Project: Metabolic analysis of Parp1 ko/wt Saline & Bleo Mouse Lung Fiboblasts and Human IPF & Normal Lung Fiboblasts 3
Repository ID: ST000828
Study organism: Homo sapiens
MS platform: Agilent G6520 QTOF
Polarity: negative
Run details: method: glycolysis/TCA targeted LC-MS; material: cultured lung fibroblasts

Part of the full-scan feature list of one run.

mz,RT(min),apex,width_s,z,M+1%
693.970,33.25,1.0e3,58,-,-
340.998,33.25,6.9e2,5,-,-
211.063,33.25,6.5e2,32,-,-
151.053,33.26,9.4e2,25,-,-
709.939,33.26,6.6e2,19,-,-
150.936,33.31,7.0e2,14,-,-
347.010,33.33,9.2e2,24,-,-
248.042,33.36,1.6e3,112,-,-
271.086,33.36,7.5e2,43,-,-
293.177,33.36,7.5e2,63,-,-
339.030,33.36,6.7e2,9,-,-
286.909,33.38,6.2e2,6,-,-
715.972,33.41,1.1e3,125,-,-
796.020,33.41,9.8e2,196,-,-
150.933,33.41,8.8e2,26,-,-
116.071,33.41,6.3e2,36,-,-
481.967,33.41,6.1e2,11,-,-
725.520,33.41,5.7e2,11,-,-
225.079,33.43,6.1e2,10,-,-
305.246,33.43,6.0e2,22,-,-
274.051,33.45,1.2e3,94,-,-
209.070,33.46,8.3e2,25,-,-
339.028,33.46,7.0e2,9,-,-
262.062,33.46,6.0e2,21,-,-
330.917,33.48,8.1e2,31,-,-
347.086,33.48,5.8e2,13,-,-
130.087,33.51,7.8e2,41,-,-
136.935,33.51,7.6e2,22,-,-
271.082,33.51,6.8e2,9,-,-
311.166,33.53,9.5e2,18,-,-
269.243,33.53,9.0e2,9,-,-
435.080,33.53,7.7e2,13,-,-
924.044,33.53,5.8e2,9,-,-
174.989,33.55,9.4e2,26,-,-
177.039,33.55,9.0e2,16,-,-
593.977,33.56,6.3e2,44,-,-
171.102,33.56,6.3e2,20,-,-
325.016,33.58,8.5e2,14,-,-
223.020,33.60,8.7e2,26,-,-
724.985,33.60,6.3e2,62,-,-
286.911,33.61,7.1e2,31,-,-
279.233,33.63,9.4e2,36,-,-
113.021,33.63,6.4e2,51,-,-
136.894,33.66,1.1e3,6,-,-
312.905,33.66,8.5e2,18,-,-
271.086,33.66,7.6e2,27,-,-
330.923,33.66,6.4e2,12,-,-
347.015,33.70,6.8e2,9,-,-
387.020,33.70,6.1e2,9,-,-
173.957,33.70,5.8e2,5,-,-
1007.997,33.71,1.1e3,74,-,-
299.001,33.71,1.0e3,14,-,-
305.249,33.71,8.4e2,26,-,-
693.965,33.71,7.8e2,8,-,-
92.927,33.71,7.3e2,6,-,-
994.026,33.71,7.2e2,94,-,-
481.962,33.71,6.6e2,9,-,-
151.050,33.71,6.5e2,13,-,-
725.523,33.71,6.3e2,12,-,-
250.040,33.75,6.6e2,26,-,-
757.978,33.75,6.5e2,69,-,-
711.469,33.75,6.1e2,11,-,-
698.624,33.76,8.0e2,25,-,-
194.907,33.76,7.7e2,10,-,-
263.053,33.80,1.5e3,83,-,-
725.505,33.80,6.6e2,41,-,-
151.053,33.81,1.2e3,26,-,-
262.058,33.81,1.1e3,9,-,-
269.247,33.81,8.3e2,29,-,-
593.976,33.81,5.8e2,63,-,-
269.242,33.83,7.2e2,9,-,-
142.020,33.83,6.5e2,13,-,-
171.099,33.83,6.5e2,16,-,-
194.905,33.86,1.4e3,59,-,-
174.989,33.86,8.0e2,37,-,-
994.040,33.86,5.8e2,7,-,-
121.033,33.88,1.0e3,43,-,-
968.991,33.88,6.7e2,13,-,-
982.309,33.88,6.0e2,10,-,-
209.066,33.88,5.9e2,7,-,-
312.905,33.90,7.1e2,16,-,-
242.178,33.90,6.4e2,7,-,-
347.010,33.93,7.3e2,16,-,-
199.169,33.93,6.8e2,14,-,-
232.924,33.96,1.4e3,23,-,-
263.050,33.98,1.1e3,11,-,-
150.934,33.98,8.1e2,19,-,-
339.029,33.98,5.9e2,12,-,-
311.168,34.00,9.7e2,37,-,-
325.014,34.03,7.5e2,36,-,-
723.485,34.03,7.5e2,18,-,-
152.932,34.05,6.7e2,24,-,-
211.062,34.06,6.7e2,11,-,-
199.169,34.06,6.6e2,40,-,-
92.926,34.06,6.3e2,16,-,-
274.051,34.08,1.2e3,55,-,-
121.034,34.08,1.0e3,18,-,-
345.086,34.10,6.8e2,37,-,-
347.006,34.10,6.7e2,11,-,-
242.174,34.10,6.4e2,23,-,-
796.027,34.10,6.0e2,8,-,-
248.042,34.13,1.5e3,55,-,-
171.135,34.15,1.6e3,12,-,-
698.616,34.15,1.1e3,8,-,-
225.081,34.15,7.6e2,11,-,-
262.062,34.15,6.1e2,29,-,-
897.017,34.16,1.0e3,62,-,-
151.053,34.16,1.0e3,14,-,-
303.229,34.16,9.0e2,13,-,-
423.091,34.16,7.8e2,40,-,-
263.054,34.18,1.3e3,34,-,-
481.965,34.18,6.1e2,14,-,-
177.042,34.20,7.4e2,7,-,-
152.936,34.20,5.8e2,8,-,-
286.911,34.21,8.0e2,28,-,-
258.922,34.23,1.3e3,7,-,-
129.091,34.25,9.2e2,96,-,-
725.512,34.25,7.1e2,20,-,-
121.031,34.26,1.0e3,7,-,-
136.934,34.26,7.8e2,23,-,-
269.246,34.26,6.2e2,7,-,-
130.086,34.28,6.5e2,39,-,-
723.983,34.28,6.3e2,13,-,-
305.247,34.31,7.9e2,16,-,-
146.026,34.31,6.3e2,12,-,-
135.893,34.31,6.0e2,23,-,-
152.931,34.31,5.8e2,9,-,-
225.079,34.33,5.7e2,19,-,-
151.053,34.38,7.5e2,9,-,-
279.230,34.38,5.9e2,39,-,-
150.933,34.38,5.8e2,15,-,-
994.032,34.41,6.8e2,51,-,-
423.085,34.41,6.6e2,19,-,-
435.082,34.43,1.1e3,50,-,-
345.090,34.45,7.3e2,9,-,-
250.038,34.48,7.2e2,11,-,-
312.908,34.48,6.8e2,41,-,-
715.978,34.51,9.0e2,10,-,-
271.154,34.53,7.0e2,12,-,-
194.906,34.55,1.3e3,25,-,-
271.084,34.56,8.5e2,49,-,-
209.070,34.58,7.2e2,18,-,-
262.063,34.60,6.5e2,7,-,-
121.034,34.61,1.1e3,28,-,-
286.908,34.61,7.0e2,8,-,-
142.020,34.61,6.5e2,33,-,-
171.101,34.63,8.2e2,28,-,-
209.066,34.65,7.0e2,5,-,-
258.918,34.66,1.1e3,9,-,-
174.955,34.68,6.5e2,10,-,-
274.048,34.70,1.1e3,11,-,-
235.177,34.70,1.1e3,13,-,-
715.972,34.70,9.9e2,10,-,-
151.054,34.70,9.3e2,9,-,-
387.016,34.70,5.8e2,11,-,-
248.043,34.71,1.4e3,7,-,-
263.051,34.71,1.3e3,18,-,-
796.018,34.71,7.6e2,39,-,-
118.969,34.71,5.8e2,7,-,-
305.019,34.73,1.0e3,51,-,-
235.182,34.80,9.2e2,5,-,-
116.071,34.80,6.4e2,20,-,-
325.013,34.80,6.4e2,5,-,-
113.020,34.88,5.8e2,8,-,-
